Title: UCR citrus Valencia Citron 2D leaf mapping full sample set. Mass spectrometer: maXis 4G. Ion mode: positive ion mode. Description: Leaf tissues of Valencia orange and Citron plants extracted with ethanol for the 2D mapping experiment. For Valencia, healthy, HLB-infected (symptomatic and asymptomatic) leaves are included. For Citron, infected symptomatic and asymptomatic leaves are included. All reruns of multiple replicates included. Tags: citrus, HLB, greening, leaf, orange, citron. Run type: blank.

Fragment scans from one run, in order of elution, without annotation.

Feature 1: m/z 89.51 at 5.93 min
76.51 3
78.00 5
86.01 5
87.00 100
87.50 5
88.00 4

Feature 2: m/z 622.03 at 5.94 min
125.99 6
197.05 5
198.96 5
250.52 5
331.96 5
360.70 5
371.97 7
393.97 9
447.69 5
500.77 6
524.51 6
540.02 17
596.33 6
622.03 100

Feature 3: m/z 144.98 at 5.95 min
121.97 100
123.96 7
131.96 14
144.98 43

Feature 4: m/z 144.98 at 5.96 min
121.97 100
123.96 7
131.96 11
144.98 63

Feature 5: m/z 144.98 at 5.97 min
121.97 100
123.96 5
131.96 12
144.98 59

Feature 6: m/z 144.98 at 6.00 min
121.97 100
123.96 6
131.96 11
144.98 62

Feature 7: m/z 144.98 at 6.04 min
121.97 100
123.96 8
131.96 11
144.98 55

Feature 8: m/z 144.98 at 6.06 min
121.97 100
123.96 6
131.96 13
144.98 47

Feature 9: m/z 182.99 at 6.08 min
90.94 4
97.97 4
112.95 3
113.96 9
131.97 4
141.92 4
141.96 50
142.96 4
148.98 6
158.97 3
159.93 4
159.97 100
160.96 4
177.98 12

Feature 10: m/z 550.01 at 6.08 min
115.97 12
121.06 8
132.97 8
133.97 14
134.08 11
273.05 9
346.14 11
378.79 8
389.85 7
412.79 8
424.36 8
526.99 100
527.49 13
527.99 9

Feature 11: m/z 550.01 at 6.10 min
92.94 15
115.96 16
121.96 29
172.99 16
249.91 18
385.98 15
410.81 16
441.31 15
442.58 15
510.15 18
516.13 20
526.99 100
527.51 37
529.51 16

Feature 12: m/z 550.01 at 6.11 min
115.96 15
133.97 20
135.98 14
185.94 18
247.07 14
375.35 13
509.71 13
524.85 13
526.50 28
526.99 100
527.49 40
527.99 13
528.99 13
538.50 23

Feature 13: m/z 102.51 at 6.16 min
88.01 11
88.02 23
89.09 5
90.00 8
90.53 8
91.00 46
91.99 12
97.03 10
99.53 17
100.01 12
102.13 8
102.51 100
102.59 8

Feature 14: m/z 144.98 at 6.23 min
121.97 100
123.96 8
131.96 15
144.98 53

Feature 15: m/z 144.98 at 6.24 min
121.97 100
123.96 7
131.96 13
144.98 58

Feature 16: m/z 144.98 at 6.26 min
121.97 100
123.96 7
131.96 13
144.98 55

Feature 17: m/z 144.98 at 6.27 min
121.97 100
123.96 4
131.96 16
144.98 40

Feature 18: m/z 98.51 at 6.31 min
83.00 2
85.52 2
86.01 4
87.00 52
87.50 11
89.51 4
89.96 2
91.18 2
92.87 2
95.03 2
96.01 48
96.51 5
97.01 3
98.51 100

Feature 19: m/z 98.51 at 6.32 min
75.11 3
77.51 2
78.00 6
87.00 61
87.50 4
88.26 3
90.95 2
91.82 2
95.51 3
96.01 51
96.51 4
97.01 3
98.51 100

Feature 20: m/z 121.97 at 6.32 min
80.93 2
88.02 2
90.95 1
100.95 1
103.95 1
111.97 1
113.96 5
113.98 1
121.90 1
121.93 1
121.97 100
122.06 1
122.09 1

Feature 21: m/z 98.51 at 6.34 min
78.00 10
86.01 4
87.00 48
87.51 8
89.50 3
90.95 2
94.01 2
96.01 57
96.51 9
97.01 3
98.51 100

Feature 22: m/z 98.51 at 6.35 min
78.00 4
78.04 1
78.52 1
86.01 3
86.50 2
87.00 35
87.50 3
89.50 5
90.12 1
95.01 3
96.01 32
96.51 2
96.53 2
98.51 100

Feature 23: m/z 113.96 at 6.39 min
90.95 45
91.00 31
92.00 6
92.50 4
94.50 3
101.51 4
102.51 81
103.01 3
103.51 22
108.93 4
108.96 13
110.51 7
111.52 5
113.96 100

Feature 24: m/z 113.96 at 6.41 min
82.00 2
89.94 2
90.95 25
91.00 22
92.00 4
100.01 4
100.94 4
101.00 2
101.50 4
102.51 47
103.51 21
108.96 2
113.96 100
114.02 2

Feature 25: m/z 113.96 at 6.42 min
90.95 33
91.00 20
92.00 7
100.00 4
100.94 9
101.00 3
102.51 42
103.01 7
103.51 12
104.01 3
108.96 5
110.51 7
113.96 100
114.09 5

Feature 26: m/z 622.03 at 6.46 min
151.98 6
167.46 6
177.11 5
246.92 11
252.84 5
328.13 5
415.97 5
465.03 5
478.33 5
538.80 7
540.02 12
558.02 5
621.88 5
622.03 100

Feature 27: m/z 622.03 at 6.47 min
208.93 7
226.11 8
247.09 7
318.48 9
417.11 7
437.99 8
477.99 16
494.94 11
500.98 8
540.00 11
558.02 8
605.25 7
620.05 9
622.03 100

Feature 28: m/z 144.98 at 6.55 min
121.97 100
123.96 6
131.96 13
144.98 60

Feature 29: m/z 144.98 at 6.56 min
121.97 100
123.96 6
131.96 16
144.98 39

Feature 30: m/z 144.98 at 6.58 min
121.97 100
123.96 7
131.96 13
144.98 60

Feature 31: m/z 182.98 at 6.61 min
90.95 9
113.96 7
117.96 4
130.97 5
141.96 55
142.96 4
148.98 4
159.97 100
160.97 3
177.98 10

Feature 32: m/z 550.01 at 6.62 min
115.96 17
133.97 18
145.06 13
151.98 12
247.93 13
307.13 15
352.95 13
353.85 15
451.92 12
523.98 12
526.99 100
527.49 54
530.99 21
539.02 15

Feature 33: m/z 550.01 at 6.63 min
131.98 14
133.97 15
324.88 14
375.89 18
382.94 17
470.99 27
495.81 14
510.69 18
526.99 100
527.04 16
527.50 15
527.99 26
537.00 21
538.50 26

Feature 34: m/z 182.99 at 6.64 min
88.93 5
90.95 4
99.95 4
104.97 3
130.97 4
140.95 5
141.96 35
148.98 7
158.97 6
159.97 100
160.97 4
177.98 17
179.50 3

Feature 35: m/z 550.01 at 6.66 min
116.96 12
133.97 25
245.94 14
315.01 14
380.19 12
394.80 12
450.08 15
453.85 12
505.70 13
509.02 15
526.99 100
527.50 52
528.00 12
538.52 13

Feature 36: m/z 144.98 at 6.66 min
121.97 100
123.96 5
131.96 12
144.98 57

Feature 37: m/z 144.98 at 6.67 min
121.97 100
123.96 8
131.96 14
144.98 50

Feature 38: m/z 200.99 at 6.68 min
131.97 32
133.93 19
133.99 14
134.99 14
136.95 16
158.96 25
159.97 83
176.98 30
177.96 30
177.98 100
195.97 33
200.96 18
201.08 18
201.10 21

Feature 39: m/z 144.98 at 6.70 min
121.97 100
123.96 7
131.96 13
144.98 54

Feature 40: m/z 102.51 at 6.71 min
79.02 16
81.99 5
88.02 54
88.52 9
90.53 11
91.00 59
91.03 15
91.50 9
96.64 11
97.03 9
99.53 11
100.01 12
101.00 9
102.51 100

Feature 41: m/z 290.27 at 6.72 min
133.97 10
156.97 8
167.90 11
183.00 7
186.10 7
200.47 7
224.98 8
232.00 8
242.25 8
242.88 8
271.04 7
290.20 9
290.27 100
290.31 10

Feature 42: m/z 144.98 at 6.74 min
121.97 100
123.96 5
131.96 13
144.98 52

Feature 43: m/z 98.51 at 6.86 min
78.00 4
86.00 3
86.51 3
87.00 56
87.51 7
88.01 2
96.01 29
97.01 3
98.51 100

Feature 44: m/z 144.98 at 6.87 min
121.97 100
123.96 5
131.96 14
144.98 41

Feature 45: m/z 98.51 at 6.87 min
77.99 3
87.00 47
87.10 2
87.50 9
88.00 2
88.50 1
89.51 2
90.95 3
95.01 2
96.01 46
96.51 5
97.01 6
98.51 100
98.61 2

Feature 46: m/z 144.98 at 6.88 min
121.97 100
122.97 3
123.96 8
131.96 14
144.98 50

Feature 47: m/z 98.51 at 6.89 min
86.01 2
86.51 4
87.00 45
87.21 2
90.07 2
90.95 2
95.98 2
96.01 38
96.51 4
97.01 5
98.51 100
98.66 2
98.68 2
98.74 2

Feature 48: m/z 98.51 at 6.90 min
76.52 2
78.00 4
83.00 2
86.01 3
87.00 50
87.51 3
89.51 2
90.95 2
95.01 3
95.71 2
96.01 52
96.51 12
97.01 2
98.51 100

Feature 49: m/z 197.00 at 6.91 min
111.99 8
129.99 17
131.97 14
132.96 45
142.95 9
150.97 48
155.97 61
159.96 8
169.02 9
171.97 12
172.98 11
173.99 100
192.00 7
192.98 9

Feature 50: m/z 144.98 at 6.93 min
121.97 100
123.96 8
131.96 12
144.98 44

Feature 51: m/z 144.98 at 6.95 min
121.97 100
123.96 5
131.96 15
144.98 56

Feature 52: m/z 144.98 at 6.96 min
121.97 100
123.96 7
131.96 14
144.98 55

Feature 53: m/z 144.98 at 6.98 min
121.97 100
123.96 6
131.96 11
144.98 46

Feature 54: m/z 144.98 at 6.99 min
121.97 100
123.96 7
131.96 13
144.98 50

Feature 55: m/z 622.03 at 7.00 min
197.75 8
208.93 5
226.91 6
227.92 6
243.94 10
288.93 9
309.96 6
399.10 8
408.92 5
467.85 7
476.00 7
540.01 10
621.88 7
622.03 100

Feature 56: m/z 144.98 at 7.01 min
121.97 100
123.96 5
131.96 13
144.98 52

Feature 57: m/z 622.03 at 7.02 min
131.97 7
229.96 8
245.93 6
265.92 6
268.93 8
289.94 6
309.01 6
329.95 8
331.95 7
453.29 6
455.98 6
540.01 12
558.04 6
622.03 100

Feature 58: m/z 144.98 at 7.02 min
121.97 100
123.96 6
131.96 15
144.98 53

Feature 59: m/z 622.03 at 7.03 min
133.58 5
199.13 5
268.99 5
274.94 6
290.93 5
350.95 6
494.03 6
534.14 6
540.02 10
558.01 7
569.33 7
576.13 6
585.29 6
622.03 100

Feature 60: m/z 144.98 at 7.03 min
121.97 100
123.97 5
131.96 14
144.98 54

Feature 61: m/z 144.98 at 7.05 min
121.97 100
123.96 6
131.96 13
144.98 53

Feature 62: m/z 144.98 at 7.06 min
121.97 100
123.96 6
131.96 14
144.98 56

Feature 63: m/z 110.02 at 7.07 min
78.00 6
87.00 51
89.51 5
96.01 31
96.51 3
97.51 8
98.51 100
99.01 11
107.52 6
108.52 6

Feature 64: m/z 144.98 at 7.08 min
121.97 100
123.96 6
131.96 13
144.98 52

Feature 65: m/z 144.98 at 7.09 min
121.97 100
123.96 7
131.96 12
144.98 61

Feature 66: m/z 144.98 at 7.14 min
121.97 100
123.96 5
131.96 12
144.98 54

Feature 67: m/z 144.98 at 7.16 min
121.97 100
123.96 6
131.96 13
144.98 58

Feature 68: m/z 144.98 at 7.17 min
121.97 100
123.96 6
131.96 13
144.98 57

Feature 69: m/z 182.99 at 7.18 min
90.95 3
96.97 4
113.97 8
130.97 4
131.97 12
140.95 4
141.96 53
142.96 4
159.97 100
160.97 3
177.98 11

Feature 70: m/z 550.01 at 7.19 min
115.96 17
133.97 20
173.02 15
173.59 12
246.91 13
300.87 13
340.11 14
362.88 16
414.37 13
415.86 13
526.99 100
527.49 22
538.52 15
540.01 12

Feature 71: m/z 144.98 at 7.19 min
121.97 100
123.96 7
131.96 15
144.98 52

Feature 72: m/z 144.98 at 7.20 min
121.97 100
123.96 6
131.96 13
144.98 44

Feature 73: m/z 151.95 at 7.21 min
88.04 15
95.08 12
105.96 8
106.96 9
107.96 100
109.96 11
115.94 12
128.02 14
129.98 10
136.99 25
139.55 14
152.07 18
152.11 6

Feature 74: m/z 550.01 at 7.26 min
113.97 14
115.96 24
173.01 14
179.74 15
212.90 13
227.05 14
247.93 16
424.35 14
429.38 14
433.87 15
445.06 14
526.99 100
527.49 25
537.98 14

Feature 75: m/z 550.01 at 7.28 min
132.53 11
133.97 20
176.99 9
178.43 9
227.02 10
265.15 12
347.90 9
451.31 11
457.79 10
461.81 9
526.99 100
527.49 22
532.57 10
538.49 11

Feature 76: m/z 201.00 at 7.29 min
89.96 10
115.98 19
128.95 10
131.97 20
144.00 7
159.00 7
159.97 69
160.97 13
171.96 9
177.98 100
178.98 15
189.52 9
194.97 8
200.98 19

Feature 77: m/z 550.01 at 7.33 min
133.97 15
309.15 9
336.79 12
361.37 12
374.27 10
394.33 10
416.05 9
437.31 12
451.11 9
462.06 8
497.30 9
514.98 13
525.99 18
526.99 100

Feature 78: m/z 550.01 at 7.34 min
115.96 22
173.99 11
174.98 11
176.00 16
299.88 10
372.31 13
380.78 11
383.00 12
473.90 11
477.25 11
525.98 12
526.99 100
537.00 11
538.99 11

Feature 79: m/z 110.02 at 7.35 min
86.01 4
87.00 46
87.50 4
89.51 4
96.01 23
97.51 8
98.51 100
99.01 10
99.51 5
107.52 11
108.52 6

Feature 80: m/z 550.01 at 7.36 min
115.96 31
133.97 17
179.01 13
191.13 13
402.81 13
408.50 12
423.78 13
478.79 15
485.31 14
509.40 16
525.49 13
526.00 22
526.99 100
538.49 19

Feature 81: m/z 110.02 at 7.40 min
87.00 24
89.51 4
96.01 15
97.51 6
98.51 100
99.01 8
107.52 8
108.52 5

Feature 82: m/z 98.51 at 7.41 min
78.00 3
84.50 2
87.00 36
87.51 3
90.51 1
90.95 3
95.83 1
96.01 38
96.51 4
97.01 1
98.51 100

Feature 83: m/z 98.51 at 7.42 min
78.00 5
86.01 4
86.50 2
87.00 50
87.51 6
89.06 2
89.51 2
90.01 2
95.01 2
95.51 3
96.01 40
96.51 2
97.01 4
98.51 100

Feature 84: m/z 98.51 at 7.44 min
78.00 1
86.01 3
86.51 1
87.00 34
87.51 8
90.95 1
96.01 33
96.05 1
96.09 2
96.15 2
96.51 2
97.01 1
98.33 2
98.51 100

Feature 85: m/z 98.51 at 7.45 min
78.00 4
83.00 2
86.00 6
87.00 48
87.13 2
87.50 3
88.00 3
95.01 2
95.51 2
96.01 48
96.51 5
96.53 2
97.01 4
98.51 100

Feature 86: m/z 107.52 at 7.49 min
86.01 24
88.93 14
95.01 7
96.01 16
96.49 7
97.01 4
97.46 4
97.51 100
98.51 13
104.01 8
107.52 16

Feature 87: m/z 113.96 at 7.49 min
87.00 3
90.95 40
91.00 32
91.50 3
100.01 11
100.94 7
101.00 8
102.51 34
103.01 8
103.51 21
104.01 4
108.96 7
110.52 6
113.96 100

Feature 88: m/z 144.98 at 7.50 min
121.97 100
123.96 5
131.96 13
144.98 55

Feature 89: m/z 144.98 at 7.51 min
121.97 100
123.96 5
131.96 11
144.98 50

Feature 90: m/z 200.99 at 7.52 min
90.95 11
115.98 18
128.95 13
131.98 31
133.99 12
150.96 11
155.98 15
159.97 99
176.96 14
177.98 100
183.17 11
195.97 20
200.97 16
201.07 44

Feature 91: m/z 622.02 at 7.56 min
123.97 8
229.92 8
243.94 12
244.93 10
246.91 10
285.96 8
390.81 10
429.47 10
540.00 14
545.32 8
578.71 9
593.19 8
622.03 100
622.18 8
